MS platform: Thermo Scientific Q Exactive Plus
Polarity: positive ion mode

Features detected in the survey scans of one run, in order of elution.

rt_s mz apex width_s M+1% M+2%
38 146.165 1.2e7 4 7 -
38 84.960 9.6e6 2 - -
40 110.009 2.0e8 4 11 14
40 151.035 1.7e8 4 4 13
40 128.019 1.6e8 4 9 15
40 82.014 1.2e8 4 10 17
40 82.537 1.1e8 4 0 -
40 94.045 7.6e7 4 1 -
40 241.999 6.4e7 3 24 26
40 84.960 6.3e7 4 1 -
40 100.024 4.7e7 4 12 16
40 91.542 4.6e7 4 1 -
40 123.040 3.2e7 4 4 17
40 265.015 3.1e7 3 29 32
40 83.536 3.0e7 4 - -
40 223.989 2.7e7 4 23 29
40 83.038 2.2e7 4 - -
40 152.036 1.9e7 4 10 6
40 239.966 1.9e7 4 11 13
40 169.046 1.7e7 4 11 15
40 146.030 1.3e7 4 12 14
40 86.993 1.2e7 4 12 16
40 216.951 1.2e7 4 13 16
40 95.044 1.2e7 4 - -
40 257.977 1.1e7 4 11 18
40 83.039 1.1e7 4 - -
40 218.984 9.8e6 3 20 30
40 200.973 7.5e6 4 23 33
40 92.541 7.0e6 4 - -
40 92.043 5.7e6 4 12 -
41 86.096 6.3e8 4 0 -
41 103.123 2.1e8 4 0 -
41 125.986 7.2e7 4 3 -
41 90.526 6.9e7 3 - -
41 87.100 3.7e7 4 2 19
41 99.531 2.5e7 4 - -
41 167.013 2.1e7 4 6 -
41 129.020 1.9e7 3 9 4
41 143.997 1.8e7 4 2 -
41 81.521 1.6e7 3 - -
41 119.118 1.5e7 4 5 -
41 104.126 1.2e7 4 - -
41 94.545 1.0e7 4 - -
41 198.940 9.7e6 3 - -
41 84.081 2.9e7 3 - -
41 265.176 6.8e6 4 - -
41 145.170 5.6e6 4 - -
42 147.113 5.2e8 3 6 -
42 130.086 2.4e8 3 6 -
42 188.176 2.9e7 3 9 -
42 163.108 2.1e7 3 4 -
42 471.218 1.2e7 3 22 -
42 227.108 1.1e7 3 - -
42 129.102 9.6e6 3 - -
42 215.088 8.0e6 4 - -
42 218.102 7.3e6 3 - -
42 196.605 7.3e6 3 - -
42 85.084 5.5e6 3 - -
43 156.077 1.7e8 3 7 -
43 133.097 5.2e7 3 5 -
43 116.071 3.5e7 3 5 -
43 110.071 2.9e7 3 5 4
43 309.165 1.5e7 3 14 -
43 115.087 9.5e6 2 - -
43 175.119 3.9e8 4 6 -
43 189.160 9.4e7 3 9 -
43 194.033 7.4e6 3 - -
43 185.069 5.7e6 4 - -
43 176.116 5.2e6 4 - -
44 122.924 3.5e7 3 - -
44 213.075 2.7e7 3 - -
44 265.112 1.6e7 3 13 -
45 246.181 7.2e7 3 11 -
45 179.128 1.3e7 3 - -
45 319.161 8.4e6 6 11 -
45 373.244 6.0e6 2 - -
46 104.107 1.3e8 2 5 -
46 106.050 1.0e8 3 3 -
46 134.117 6.6e7 2 7 -
46 133.061 5.9e7 3 4 -
46 224.113 1.6e7 3 7 -
46 167.074 1.5e7 3 - -
46 84.044 1.4e7 3 - -
46 88.039 1.3e7 3 - -
46 185.032 1.3e7 2 - -
46 116.034 7.2e6 3 - -
46 134.045 5.9e7 3 4 -
46 203.150 4.3e7 2 7 -
46 214.059 2.0e7 3 - -
46 253.129 1.4e7 3 13 21
46 91.058 9.6e6 3 13 -
46 272.172 7.8e6 3 12 -
46 132.113 7.7e6 3 - -
46 126.022 7.2e6 3 - -
46 244.166 6.9e6 3 11 -
46 115.087 6.1e6 3 - -
47 148.060 4.9e8 2 6 1
47 120.065 1.9e8 3 4 -
47 162.112 1.8e8 3 7 -
47 114.066 1.7e8 3 4 -
47 130.050 1.4e8 3 5 -
47 176.103 8.7e7 3 7 1
47 84.045 6.7e7 2 5 -
47 159.076 5.5e7 3 5 -
47 229.129 5.0e7 3 10 -
47 102.055 4.5e7 3 4 -
47 247.140 3.6e7 3 11 3
47 490.176 2.7e7 2 19 -
47 381.079 2.5e7 3 14 -
47 227.125 2.0e7 2 - -
47 205.118 1.4e7 7 9 -
47 273.155 1.2e7 2 - -
47 166.053 1.1e7 2 - -
47 462.181 9.1e6 2 13 -
47 219.027 8.8e6 3 - -
47 259.140 7.9e6 4 - -
47 289.150 7.3e6 4 - -
47 252.108 5.7e6 3 - -
48 134.081 1.1e7 4 4 -
48 157.061 7.7e6 2 - -
48 164.092 7.5e6 3 - -
48 235.092 7.2e6 3 - -
48 360.150 6.0e6 3 14 -
48 132.077 6.8e8 3 - -
48 146.118 9.5e7 2 7 -
48 161.092 3.7e7 2 - -
48 310.113 2.0e7 3 - -
48 205.082 1.1e7 3 9 -
48 160.097 1.0e7 4 - -
48 133.074 6.9e6 3 - -
49 116.071 5.6e8 2 5 -
49 104.071 3.5e7 3 5 -
49 222.097 1.9e7 3 10 -
49 138.055 1.0e7 3 - -
49 249.108 8.9e6 4 - -
49 384.150 8.5e6 3 - -
49 471.208 7.4e6 2 - -
49 260.053 6.4e6 4 - -
49 144.065 6.1e6 3 - -
49 369.150 5.7e6 3 - -
50 118.086 2.1e8 3 - -
50 131.118 9.6e7 2 - -
50 144.102 4.6e7 3 - -
50 204.087 3.7e7 5 8 3
50 112.050 3.6e7 2 - -
50 114.091 3.2e7 2 - -
50 101.060 3.2e7 2 - -
50 244.093 2.2e7 3 10 -
50 100.076 2.1e7 3 - -
50 186.076 1.1e7 4 - -
50 277.103 1.1e7 3 - -
50 176.092 1.0e7 3 - -
50 388.193 7.8e6 2 - -
50 219.098 5.2e6 3 - -
50 145.133 2.2e9 2 8 -
50 128.107 1.2e8 2 7 -
50 141.066 8.7e7 3 6 -
50 130.086 4.3e7 4 5 -
50 187.108 3.9e7 2 7 -
50 119.090 3.7e7 3 6 -
50 173.092 3.2e7 3 - -
50 154.097 2.9e7 2 9 -
50 217.118 2.9e7 3 7 -
50 173.140 2.5e7 3 - -
50 123.055 2.5e7 3 - -
50 231.098 2.4e7 3 - -
50 174.076 2.1e7 3 7 -
50 203.103 1.9e7 3 - -
50 245.113 1.7e7 2 - -
50 227.103 1.6e7 2 - -
50 230.186 1.6e7 2 - -
50 146.131 1.5e7 2 - -
50 233.150 1.3e7 3 - -
50 189.123 1.3e7 3 8 -
50 203.139 1.2e7 3 - -
50 166.072 1.1e7 3 - -
50 268.104 9.8e6 3 - -
50 230.114 8.7e6 3 - -
50 282.118 8.3e6 3 - -
50 345.188 7.5e6 3 - -
50 413.122 7.2e6 3 15 -
50 337.151 6.7e6 2 - -
50 495.193 6.2e6 2 - -
50 328.173 5.8e6 3 - -
50 244.129 5.6e6 3 - -
51 159.149 5.5e8 3 9 -
51 182.081 2.2e8 3 10 -
51 150.058 1.6e8 3 - -
51 229.155 1.2e8 3 11 -
51 137.046 9.2e7 3 - -
51 165.055 3.8e7 3 - -
51 136.076 3.4e7 3 - -
51 379.171 3.4e7 3 - -
51 508.213 2.7e7 3 23 -
51 284.099 2.4e7 3 - -
51 175.108 2.0e7 3 8 -
51 255.632 2.0e7 3 - -
51 142.123 1.8e7 3 - -
51 409.182 1.7e7 3 - -
51 213.123 1.6e7 3 - -
